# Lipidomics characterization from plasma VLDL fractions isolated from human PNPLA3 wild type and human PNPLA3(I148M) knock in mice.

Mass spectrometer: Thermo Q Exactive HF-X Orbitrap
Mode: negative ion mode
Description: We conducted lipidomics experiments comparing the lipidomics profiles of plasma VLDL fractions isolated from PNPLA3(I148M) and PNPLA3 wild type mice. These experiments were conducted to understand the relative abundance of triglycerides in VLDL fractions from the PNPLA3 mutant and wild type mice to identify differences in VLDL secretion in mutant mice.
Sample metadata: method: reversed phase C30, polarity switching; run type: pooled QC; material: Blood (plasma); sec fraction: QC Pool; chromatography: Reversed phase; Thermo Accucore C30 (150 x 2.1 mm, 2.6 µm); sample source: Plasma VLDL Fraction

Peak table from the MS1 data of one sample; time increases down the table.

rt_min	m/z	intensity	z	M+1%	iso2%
6.91	415.925	6.5e4	-	-	-
6.93	249.964	8.7e4	-	-	-
6.95	224.889	1.4e5	-	-	-
6.95	267.068	8.0e4	-	-	-
6.95	644.804	7.3e4	-	-	-
6.96	247.796	1.1e5	-	-	-
6.96	249.116	1.0e5	-	-	-
6.98	299.098	7.0e4	-	-	-
6.98	470.913	6.7e4	-	-	-
6.99	249.964	8.5e4	-	-	-
7.01	399.960	8.0e4	-	-	-
7.01	294.954	7.7e4	-	-	-
7.02	343.124	7.4e4	-	-	-
7.02	414.985	6.8e4	-	-	-
7.05	325.184	1.1e5	-	-	-
7.05	248.830	1.1e5	-	-	-
7.05	362.941	9.5e4	-	-	-
7.05	249.964	8.8e4	-	-	-
7.05	212.965	6.6e4	-	-	-
7.05	626.856	6.3e4	-	-	-
7.07	596.395	9.0e4	-	-	-
7.07	623.865	6.6e4	-	-	-
7.11	237.076	7.0e4	-	-	-
7.11	362.876	6.4e4	-	-	-
7.11	393.943	6.3e4	-	-	-
7.13	272.051	9.9e4	-	-	-
7.14	248.895	2.5e5	-	-	-
7.14	605.854	6.9e4	-	-	-
7.16	249.964	1.1e5	-	-	-
7.16	372.127	7.9e4	-	-	-
7.17	330.112	7.5e4	-	-	-
7.17	598.922	6.4e4	-	-	-
7.19	636.878	7.9e4	-	-	-
7.20	736.586	1.1e5	-	-	-
7.20	548.948	7.5e4	-	-	-
7.22	249.964	9.7e4	-	-	-
7.22	574.818	7.5e4	-	-	-
7.22	201.099	7.0e4	-	-	-
7.23	743.596	1.2e5	-	-	-
7.23	384.948	7.4e4	-	-	-
7.25	813.599	2.9e5	-	-	-
7.26	573.891	9.0e4	-	-	-
7.28	212.910	1.9e5	-	-	-
7.28	668.842	9.1e4	-	-	-
7.28	256.955	8.8e4	-	-	-
7.28	248.826	8.6e4	-	-	-
7.29	590.833	6.6e4	-	-	-
7.31	362.941	7.0e4	-	-	-
7.31	587.907	6.8e4	-	-	-
7.32	737.582	8.7e4	-	-	-
7.32	243.060	7.4e4	-	-	-
7.32	249.120	7.2e4	-	-	-
7.32	257.940	6.6e4	-	-	-
7.34	762.602	1.4e5	-	-	-
7.34	554.939	7.9e4	-	-	-
7.35	830.096	8.0e4	-	-	-
7.35	815.605	6.4e4	-	-	-
7.36	224.888	9.4e4	-	-	-
7.38	472.912	1.0e5	-	-	-
7.38	548.883	9.0e4	-	-	-
7.39	799.141	2.5e5	1	82	62
7.39	719.151	2.0e5	-	-	-
7.39	735.582	2.0e5	-	-	-
7.39	540.858	1.9e5	-	-	-
7.39	536.864	1.9e5	-	-	-
7.39	514.921	1.2e5	-	-	-
7.39	556.871	1.1e5	-	-	-
7.39	818.068	1.1e5	-	-	-
7.39	490.858	9.6e4	-	-	-
7.39	494.853	8.7e4	-	-	-
7.39	460.892	8.7e4	-	-	-
7.39	564.895	7.6e4	-	-	-
7.39	688.958	7.0e4	-	-	-
7.39	532.932	6.9e4	-	-	-
7.41	842.175	2.7e5	1	59	22
7.41	387.098	2.7e5	1	32	-
7.41	470.939	2.6e5	-	-	-
7.41	550.880	2.6e5	-	-	-
7.41	468.942	2.5e5	-	-	-
7.41	482.958	2.4e5	-	-	-
7.41	484.955	2.3e5	-	-	-
7.41	240.059	1.8e5	-	-	-
7.41	721.148	1.6e5	1	68	-
7.41	720.151	1.6e5	-	-	-
7.41	241.056	1.6e5	-	-	-
7.41	466.945	1.4e5	-	-	-
7.41	224.027	1.3e5	-	-	-
7.41	486.952	1.2e5	-	-	-
7.41	829.098	1.2e5	-	-	-
7.41	211.046	1.1e5	-	-	-
7.41	492.856	1.1e5	-	-	-
7.41	504.876	1.1e5	-	-	-
7.41	508.893	9.7e4	-	-	-
7.41	755.176	9.4e4	-	-	-
7.41	470.913	9.3e4	-	-	-
7.41	542.853	8.9e4	-	-	-
7.41	820.066	8.5e4	1	62	-
7.41	840.178	8.2e4	-	-	-
7.41	572.822	8.0e4	-	-	-
7.41	566.892	7.9e4	-	-	-
7.41	480.961	7.8e4	-	-	-
7.41	540.835	7.2e4	-	-	-
7.41	508.869	6.9e4	-	-	-
7.41	600.854	6.5e4	-	-	-
7.41	434.981	6.5e4	-	-	-
7.42	538.861	2.8e5	-	-	-
7.42	726.646	2.5e5	-	-	-
7.42	297.048	2.1e5	-	-	-
7.42	773.144	1.7e5	1	62	58
7.42	500.906	1.6e5	-	-	-
7.42	341.306	1.4e5	-	-	-
7.42	586.838	1.3e5	-	-	-
7.42	584.841	1.1e5	-	-	-
7.42	225.025	1.1e5	-	-	-
7.42	522.910	1.1e5	-	-	-
7.42	456.898	1.1e5	-	-	-
7.42	506.872	1.0e5	-	-	-
7.42	878.079	7.3e4	-	-	-
7.42	763.605	7.1e4	-	-	-
7.42	542.829	6.6e4	-	-	-
7.42	280.090	6.2e4	-	-	-
7.44	267.068	6.8e4	-	-	-
7.44	534.867	6.5e4	-	-	-
7.45	602.917	6.4e4	-	-	-
7.45	249.214	6.3e4	-	-	-
7.47	467.948	6.8e4	-	-	-
7.48	224.892	1.2e5	-	-	-
7.50	585.909	6.7e4	-	-	-
7.51	249.116	1.0e5	-	-	-
7.51	249.964	9.9e4	-	-	-
7.57	339.904	7.1e4	-	-	-
7.59	248.937	1.2e5	-	-	-
7.59	227.028	7.0e4	-	-	-
7.60	670.839	7.5e4	-	-	-
7.63	249.964	1.2e5	-	-	-
7.63	393.943	6.6e4	-	-	-
7.63	619.870	6.6e4	-	-	-
7.67	294.954	8.7e4	-	-	-
7.67	330.112	8.0e4	-	-	-
7.67	794.634	6.5e4	-	-	-
7.69	814.602	1.6e5	-	-	-
7.69	250.980	9.8e4	-	-	-
7.71	466.945	8.5e4	-	-	-
7.71	212.965	7.6e4	-	-	-
7.71	727.650	7.3e4	-	-	-
7.72	299.098	8.3e4	-	-	-
7.72	715.614	6.6e4	-	-	-
7.72	230.041	6.4e4	-	-	-
7.73	248.945	2.9e5	-	-	-
7.73	479.321	1.6e5	-	-	-
7.73	224.891	1.4e5	-	-	-
7.73	585.910	6.7e4	-	-	-
7.75	666.845	7.2e4	-	-	-
7.75	838.949	7.0e4	-	-	-
7.76	607.852	6.4e4	-	-	-
7.76	522.910	6.3e4	-	-	-
7.76	572.822	6.2e4	-	-	-
7.78	556.872	7.5e4	-	-	-
7.78	236.930	6.7e4	-	-	-
7.79	660.818	6.2e4	-	-	-
7.84	249.964	1.1e5	-	-	-
7.84	586.838	6.7e4	-	-	-
7.85	249.010	1.3e5	-	-	-
7.87	399.960	6.2e4	-	-	-
7.88	248.831	1.1e5	-	-	-
7.88	242.176	1.0e5	-	-	-
7.90	688.787	8.7e4	-	-	-
7.90	330.112	7.7e4	-	-	-
7.90	573.891	6.8e4	-	-	-
7.91	362.941	9.5e4	-	-	-
7.91	602.853	7.7e4	-	-	-
7.91	582.882	6.4e4	-	-	-
7.94	212.965	6.9e4	-	-	-
7.94	294.954	6.6e4	-	-	-
7.96	250.980	6.7e4	-	-	-
7.99	947.182	1.1e5	1	76	-
7.99	249.964	9.2e4	-	-	-
7.99	384.948	7.0e4	-	-	-
8.00	334.027	6.5e4	-	-	-
8.00	243.060	6.3e4	-	-	-
8.01	359.108	1.1e5	-	-	-
8.01	248.827	9.8e4	-	-	-
8.04	372.114	7.8e4	-	-	-
8.04	367.135	6.4e4	-	-	-
8.06	251.092	1.5e5	-	-	-
8.06	247.796	1.0e5	-	-	-
8.07	248.949	2.3e5	-	-	-
8.09	249.964	1.1e5	-	-	-
8.13	267.068	9.4e4	-	-	-
8.13	576.883	7.8e4	-	-	-
8.15	249.964	6.9e4	-	-	-
8.16	330.112	9.3e4	-	-	-
8.16	256.955	6.6e4	-	-	-
8.19	384.948	7.2e4	-	-	-
8.19	582.882	7.0e4	-	-	-
8.21	248.936	1.4e5	-	-	-
8.22	236.930	8.5e4	-	-	-
8.23	272.051	1.1e5	-	-	-
8.23	372.127	8.3e4	-	-	-
8.23	253.145	7.6e4	-	-	-
8.23	248.927	6.5e4	-	-	-
8.23	584.840	6.2e4	-	-	-
8.25	249.023	1.5e5	-	-	-
8.25	508.893	6.3e4	-	-	-
8.26	590.898	1.0e5	-	-	-
8.28	249.964	9.7e4	-	-	-
8.29	493.337	8.6e4	-	-	-
8.31	248.937	1.5e5	-	-	-
8.31	353.955	1.0e5	-	-	-
8.31	838.948	7.3e4	-	-	-
8.31	334.027	6.6e4	-	-	-
8.31	522.910	6.2e4	-	-	-
8.32	248.944	2.8e5	-	-	-
8.32	316.948	2.0e5	-	-	-
8.34	325.184	8.8e4	-	-	-
8.34	556.871	6.7e4	-	-	-
8.34	362.941	6.3e4	-	-	-
8.35	249.116	1.1e5	-	-	-
8.35	773.642	8.7e4	-	-	-
8.37	311.169	6.9e4	-	-	-
8.40	371.119	1.6e5	-	-	-
8.41	331.973	1.1e5	-	-	-
8.41	602.853	1.0e5	-	-	-
8.41	201.099	1.0e5	-	-	-
8.41	267.068	7.4e4	-	-	-
8.43	249.964	1.4e5	-	-	-
8.43	548.947	9.1e4	-	-	-
8.43	383.190	7.7e4	-	-	-
8.43	247.796	7.2e4	-	-	-
8.43	621.868	6.8e4	-	-	-
8.43	632.883	6.7e4	-	-	-
8.43	586.838	6.7e4	-	-	-
8.43	584.841	6.5e4	-	-	-
8.43	688.786	6.4e4	-	-	-
8.44	793.629	1.1e5	-	-	-
8.44	534.931	1.0e5	-	-	-
8.44	576.882	8.1e4	-	-	-
8.44	249.120	6.6e4	-	-	-
8.46	550.945	1.1e5	-	-	-
8.46	573.891	9.1e4	-	-	-
8.46	372.114	8.1e4	-	-	-
8.47	248.829	1.1e5	-	-	-
8.47	299.098	9.3e4	-	-	-
8.47	330.112	7.3e4	-	-	-
8.47	278.111	7.1e4	-	-	-
8.51	227.028	6.2e4	-	-	-
8.53	446.906	1.5e5	-	-	-
8.54	249.214	7.8e4	-	-	-
8.56	243.060	9.3e4	-	-	-
8.57	847.162	1.2e5	-	-	-
8.57	514.922	8.4e4	-	-	-
8.57	914.196	6.7e4	-	-	-
8.59	346.997	8.6e4	-	-	-
8.59	505.904	7.1e4	-	-	-
8.59	770.961	6.8e4	-	-	-
8.59	506.872	6.7e4	-	-	-
8.60	915.193	2.8e5	1	78	61
8.60	249.001	2.5e5	-	-	-
8.60	387.098	1.5e5	-	-	-
8.60	484.955	1.5e5	-	-	-
8.60	297.048	1.4e5	-	-	-
8.60	285.066	1.2e5	-	-	-
8.60	500.906	1.2e5	-	-	-
8.60	211.046	1.0e5	-	-	-
8.60	831.193	8.7e4	-	-	-
8.60	508.894	8.2e4	-	-	-
8.60	458.895	7.2e4	-	-	-
8.60	556.871	7.2e4	-	-	-
8.60	230.041	7.1e4	-	-	-
8.60	209.066	6.9e4	-	-	-
8.60	200.805	6.7e4	-	-	-
8.60	542.854	6.3e4	-	-	-
8.62	820.188	9.6e4	-	-	-
8.62	236.930	9.3e4	-	-	-
8.62	486.952	8.0e4	-	-	-
8.62	200.800	7.9e4	-	-	-
8.62	460.892	7.7e4	-	-	-
8.62	219.098	7.3e4	-	-	-
8.62	688.958	7.2e4	-	-	-
8.63	562.875	1.9e5	-	-	-
8.63	207.931	1.9e5	-	-	-
8.63	233.931	1.8e5	-	-	-
8.63	893.087	1.6e5	-	-	-
8.63	314.910	1.6e5	-	-	-
8.63	875.163	1.3e5	1	51	-
8.63	848.163	1.1e5	1	80	-
8.63	466.945	9.2e4	-	-	-
8.63	285.909	6.7e4	-	-	-
8.66	248.937	1.4e5	-	-	-
8.66	224.888	1.1e5	-	-	-
8.66	602.854	6.2e4	-	-	-
8.72	576.882	6.7e4	-	-	-
8.73	762.535	1.1e5	1	51	-
8.75	249.964	1.1e5	-	-	-
8.75	582.882	8.2e4	-	-	-
8.75	393.944	6.8e4	-	-	-
8.78	249.116	9.7e4	-	-	-
8.78	642.807	7.6e4	-	-	-
8.78	249.215	6.8e4	-	-	-
8.78	279.010	6.3e4	-	-	-
8.81	296.982	2.8e5	-	-	-
8.81	299.098	7.2e4	-	-	-
8.81	343.124	7.1e4	-	-	-
8.82	602.853	6.8e4	-	-	-
8.85	838.949	7.7e4	-	-	-
8.87	249.120	8.9e4	-	-	-
8.88	372.114	7.6e4	-	-	-
8.90	590.898	6.6e4	-	-	-
8.91	248.831	9.6e4	-	-	-
8.93	452.923	1.5e5	-	-	-
8.94	467.948	6.9e4	-	-	-
8.94	762.602	6.5e4	-	-	-
8.97	249.964	8.0e4	-	-	-
9.00	562.874	1.6e5	-	-	-
9.02	248.932	7.9e4	-	-	-
9.03	838.949	6.2e4	-	-	-
9.05	500.906	8.6e4	-	-	-
9.06	378.919	2.0e5	-	-	-
9.06	249.120	7.8e4	-	-	-
9.06	249.963	7.3e4	-	-	-
9.06	466.944	7.1e4	-	-	-
9.06	582.882	6.7e4	-	-	-
9.08	224.887	1.3e5	-	-	-
9.08	248.730	1.1e5	-	-	-
9.08	256.955	8.3e4	-	-	-
9.08	458.895	6.4e4	-	-	-
9.11	301.527	6.3e4	-	-	-
9.12	249.010	1.8e5	-	-	-
9.12	814.602	6.9e4	-	-	-
9.12	735.582	6.6e4	-	-	-
9.15	219.098	9.7e4	-	-	-
9.15	550.880	9.2e4	-	-	-
9.17	250.980	9.0e4	-	-	-
9.17	317.097	7.4e4	-	-	-
9.18	208.072	9.9e4	-	-	-
9.18	756.946	7.2e4	-	-	-
9.19	337.906	1.3e5	-	-	-
9.19	237.075	7.6e4	-	-	-
9.22	726.646	9.2e4	-	-	-
9.22	472.935	6.4e4	-	-	-
9.24	610.843	9.4e4	-	-	-
9.24	652.829	9.1e4	-	-	-
9.24	492.856	7.4e4	-	-	-
9.25	249.964	1.0e5	-	-	-
9.27	248.937	1.8e5	-	-	-
9.28	224.891	1.4e5	-	-	-
9.31	838.948	8.2e4	-	-	-
9.31	249.964	7.9e4	-	-	-
9.31	735.582	7.1e4	-	-	-
9.34	250.980	7.9e4	-	-	-
9.34	814.601	6.6e4	-	-	-
9.36	212.910	2.0e5	-	-	-
9.36	359.108	9.4e4	-	-	-
9.37	311.169	1.1e5	-	-	-
9.39	552.942	8.0e4	-	-	-
9.39	362.941	7.8e4	-	-	-
9.42	249.116	1.1e5	-	-	-
9.43	560.876	2.6e5	-	-	-
9.43	350.867	1.7e5	-	-	-
9.43	207.931	1.6e5	-	-	-
9.43	372.114	9.9e4	-	-	-
9.43	250.980	9.6e4	-	-	-
9.43	638.813	7.1e4	-	-	-
9.43	249.214	7.0e4	-	-	-
9.45	256.955	7.3e4	-	-	-
9.46	272.051	1.1e5	-	-	-
9.46	249.964	8.6e4	-	-	-
9.48	212.965	8.4e4	-	-	-
9.48	304.914	7.6e4	-	-	-
9.49	248.730	9.8e4	-	-	-
9.51	346.997	8.2e4	-	-	-
9.51	231.048	6.9e4	-	-	-
9.54	330.112	6.9e4	-	-	-
9.55	248.932	1.1e5	-	-	-
9.57	624.860	8.6e4	-	-	-
9.58	514.894	1.4e5	-	-	-
9.58	735.582	7.0e4	-	-	-
9.58	616.870	6.7e4	-	-	-
9.58	237.075	6.5e4	-	-	-
9.60	367.135	7.3e4	-	-	-
9.60	334.026	6.6e4	-	-	-
9.60	393.943	6.2e4	-	-	-
9.61	249.002	2.9e5	-	-	-
9.63	838.948	7.3e4	-	-	-
9.63	227.028	6.6e4	-	-	-
9.65	456.898	7.5e4	-	-	-
9.68	652.829	8.6e4	-	-	-
9.71	358.899	2.8e5	-	-	-
9.71	562.874	8.8e4	-	-	-
9.73	249.964	8.0e4	-	-	-
9.73	330.112	7.9e4	-	-	-
9.74	362.876	6.4e4	-	-	-
9.76	616.870	8.1e4	-	-	-
9.77	248.828	1.1e5	-	-	-
9.80	242.176	9.9e4	-	-	-
9.82	550.945	8.8e4	-	-	-
9.83	534.932	7.6e4	-	-	-
9.83	237.076	7.4e4	-	-	-
9.83	372.128	6.4e4	-	-	-
9.85	249.002	2.7e5	-	-	-
